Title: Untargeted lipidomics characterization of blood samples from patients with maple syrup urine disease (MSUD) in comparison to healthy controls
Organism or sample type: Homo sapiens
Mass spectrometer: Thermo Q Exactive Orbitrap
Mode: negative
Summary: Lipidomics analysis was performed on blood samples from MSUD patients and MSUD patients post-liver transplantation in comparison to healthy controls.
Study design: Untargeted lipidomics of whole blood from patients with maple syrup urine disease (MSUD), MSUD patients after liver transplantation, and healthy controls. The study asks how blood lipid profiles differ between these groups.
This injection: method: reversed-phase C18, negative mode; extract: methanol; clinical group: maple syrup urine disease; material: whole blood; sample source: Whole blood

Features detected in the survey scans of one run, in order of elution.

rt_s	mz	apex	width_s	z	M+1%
222	421.2033	4.4e4	11	-	-
222	633.6563	3.4e4	2	-	-
223	134.8934	2.1e5	12	-	-
223	960.7607	1.6e5	4	-	-
223	752.7140	6.4e4	2	-	-
223	445.3692	5.0e4	4	-	-
223	353.3429	4.5e4	51	-	-
223	613.5603	3.7e4	9	-	-
223	549.4233	3.2e4	8	-	-
223	761.5589	1.3e5	6	1	66
223	764.7147	1.2e5	3	1	54
223	397.3326	9.7e4	69	-	-
223	986.7802	8.4e4	4	1	59
223	395.3896	7.2e4	15	-	-
223	407.1876	6.6e4	14	-	-
223	410.1621	6.0e4	8	-	-
223	149.0597	3.8e4	63	-	-
223	397.1600	3.7e4	6	-	-
223	160.9728	3.2e4	4	-	-
224	833.6448	1.2e5	2	1	74
224	773.6341	9.3e4	19	1	62
224	834.7566	5.0e4	2	-	-
224	205.1593	4.8e4	41	-	-
224	807.6320	4.4e4	2	-	-
224	883.6589	3.6e4	2	-	-
224	860.7712	3.4e4	2	-	-
224	860.6623	8.1e4	3	-	-
224	766.7296	7.6e4	3	-	-
224	369.1276	5.9e4	10	-	-
224	822.5735	4.7e4	9	-	-
224	810.7559	4.0e4	2	-	-
224	905.6589	4.0e4	12	-	-
224	404.2672	3.0e4	3	-	-
224	379.1563	3.0e4	6	-	-
225	859.6577	9.2e4	3	-	-
225	383.1438	5.7e4	7	-	-
225	909.6757	4.7e4	2	1	92
225	403.3251	3.0e4	4	-	-
225	809.6447	1.5e5	2	1	68
225	885.6747	1.5e5	3	1	77
225	935.6908	6.3e4	2	1	78
225	294.1829	4.0e4	59	-	-
225	1126.8689	3.9e4	3	-	-
225	192.9579	3.6e4	9	-	-
225	691.5654	3.3e4	6	-	-
225	715.5124	2.9e4	10	-	-
226	339.3269	7.2e4	64	-	-
226	909.7204	6.0e4	3	-	-
226	819.5515	5.4e4	14	-	-
226	424.1777	4.2e4	7	-	-
226	295.2070	3.8e4	10	-	-
226	788.6746	3.2e4	5	-	-
226	297.1351	2.9e4	6	-	-
226	200.1730	2.5e4	6	-	-
226	935.7357	1.1e5	3	-	-
226	885.7184	7.7e4	2	-	-
226	396.1463	6.9e4	9	-	-
226	862.7874	6.8e4	3	-	-
226	961.7053	5.6e4	2	1	84
226	650.1398	5.1e4	9	-	-
226	985.7510	4.5e4	2	-	-
226	1177.9032	4.4e4	4	1	109
226	209.9486	4.4e4	8	-	-
226	1151.8840	4.4e4	6	1	96
226	1137.8704	3.9e4	3	-	-
226	297.2798	3.7e4	60	-	-
227	961.7516	1.5e5	3	1	71
227	964.7244	9.6e4	3	-	-
227	270.2520	3.7e4	60	-	-
227	159.9778	3.2e4	11	-	-
227	906.6622	2.8e4	8	-	-
227	963.7157	6.8e4	4	-	-
227	368.3617	3.5e4	32	-	-
227	136.0755	2.9e4	11	-	-
228	1154.9055	4.9e4	6	-	-
228	325.2012	3.7e4	58	-	-
228	303.1088	3.3e4	21	-	-
228	426.3677	3.1e4	38	-	-
228	283.2806	2.8e4	15	-	-
228	403.1973	2.6e4	3	-	-
229	146.9648	2.1e5	12	-	-
229	1179.9189	9.2e4	3	-	-
229	306.2012	8.6e4	59	-	-
229	1165.9033	8.2e4	3	-	-
229	139.0058	7.6e4	61	-	-
229	967.7432	7.6e4	3	1	86
229	965.7312	7.3e4	5	-	-
229	989.7815	7.3e4	3	1	82
229	443.2424	7.0e4	16	-	-
229	341.2700	5.4e4	63	-	-
229	439.3795	5.2e4	62	-	-
229	1191.9209	5.0e4	3	-	-
229	290.9691	4.7e4	17	-	-
229	299.2592	4.6e4	61	-	-
229	299.1594	3.3e4	9	-	-
229	261.0981	3.3e4	18	-	-
229	129.0181	3.2e4	59	-	-
229	299.2229	3.0e4	7	-	-
229	338.2399	3.0e4	14	-	-
229	369.3012	8.0e4	65	-	-
229	1134.8833	5.5e4	2	-	-
229	211.1335	5.4e4	67	-	-
229	132.8666	4.6e4	13	-	-
229	1141.9034	4.0e4	4	-	-
229	373.1870	3.6e4	6	-	-
229	445.2402	3.5e4	9	-	-
229	443.3017	3.3e4	28	-	-
229	667.5161	3.1e4	53	-	-
229	379.2527	2.9e4	15	-	-
230	863.7347	1.1e5	2	1	60
230	173.1174	4.8e4	29	-	-
231	267.1717	1.0e5	18	-	-
231	407.2657	6.8e4	15	-	-
231	401.3023	4.4e4	59	-	-
231	330.2919	3.1e4	10	-	-
231	311.1875	3.1e4	9	-	-
231	367.2149	3.0e4	43	-	-
231	944.8642	1.3e5	3	1	85
231	970.8809	1.1e5	4	1	62
231	165.8364	1.1e5	12	-	-
231	1167.9193	1.0e5	4	1	72
231	1181.9348	8.8e4	3	1	87
231	1195.9510	6.4e4	5	1	72
231	287.1140	6.1e4	21	-	-
231	1155.9184	4.7e4	6	1	61
231	470.2614	3.8e4	9	-	-
231	331.1765	3.8e4	22	-	-
231	261.1344	3.7e4	10	-	-
231	285.1346	3.7e4	36	-	-
231	375.1665	3.4e4	31	-	-
231	927.7661	3.1e4	2	-	-
231	271.1918	3.0e4	8	-	-
232	944.7535	1.5e5	4	1	61
232	159.0652	1.2e5	10	-	-
232	229.1079	6.1e4	13	-	-
232	211.9288	5.9e4	14	-	-
232	213.1128	4.5e4	20	-	-
232	212.9788	4.5e4	69	-	-
232	351.2211	4.2e4	19	-	-
232	289.1293	4.1e4	23	-	-
232	226.1446	4.1e4	19	-	-
232	259.0822	3.6e4	27	-	-
232	229.0715	3.4e4	16	-	-
232	233.1029	3.2e4	11	-	-
232	419.1515	3.1e4	5	-	-
232	329.1970	3.0e4	5	-	-
232	347.1350	2.8e4	11	-	-
232	127.0387	2.5e4	4	-	-
232	201.0762	2.0e5	13	-	-
232	213.1492	1.9e5	66	-	-
232	173.0446	1.8e5	12	-	-
232	187.0968	1.8e5	10	-	-
232	337.2365	1.5e5	69	-	-
232	257.1031	1.4e5	21	-	-
232	245.1030	1.4e5	15	-	-
232	231.0872	1.3e5	16	-	-
232	242.1761	1.3e5	10	-	-
232	187.0604	1.2e5	12	-	-
232	967.7966	1.2e5	3	1	63
232	164.8387	1.2e5	13	-	-
232	212.1288	1.2e5	20	-	-
232	173.0810	1.2e5	10	-	-
232	263.9500	1.2e5	14	-	-
232	1136.8988	1.1e5	3	1	86
232	467.2868	1.1e5	40	1	32
232	255.1969	8.7e4	48	-	-
232	201.1126	8.6e4	15	-	-
232	221.0815	8.4e4	15	-	-
232	273.0981	8.3e4	21	-	-
232	259.1187	7.7e4	14	-	-
232	213.0765	7.4e4	21	-	-
232	227.0923	7.4e4	22	-	-
232	341.1092	7.3e4	12	-	-
232	185.0811	7.3e4	29	-	-
232	243.1600	6.9e4	10	-	-
232	166.0864	6.7e4	30	-	-
232	273.1347	6.6e4	35	-	-
232	229.1443	6.2e4	29	-	-
232	217.1077	5.7e4	16	-	-
232	301.1294	5.7e4	17	-	-
232	227.1650	5.7e4	67	-	-
232	271.2280	5.5e4	66	-	-
232	453.3953	5.4e4	67	-	-
232	169.0861	5.3e4	29	-	-
232	329.1606	5.3e4	18	-	-
232	215.1284	5.2e4	15	-	-
232	203.0919	5.2e4	10	-	-
232	281.1245	4.9e4	16	-	-
232	243.0875	4.9e4	20	-	-
232	145.0859	4.7e4	53	-	-
232	315.1452	4.7e4	29	-	-
232	245.1393	4.7e4	18	-	-
232	345.1558	4.6e4	19	-	-
232	287.1504	4.5e4	18	-	-
232	261.0670	4.5e4	8	-	-
232	331.1404	4.5e4	28	-	-
232	285.2073	4.3e4	16	-	-
232	281.1871	4.3e4	16	-	-
232	265.9470	4.3e4	14	-	-
232	255.0875	4.2e4	17	-	-
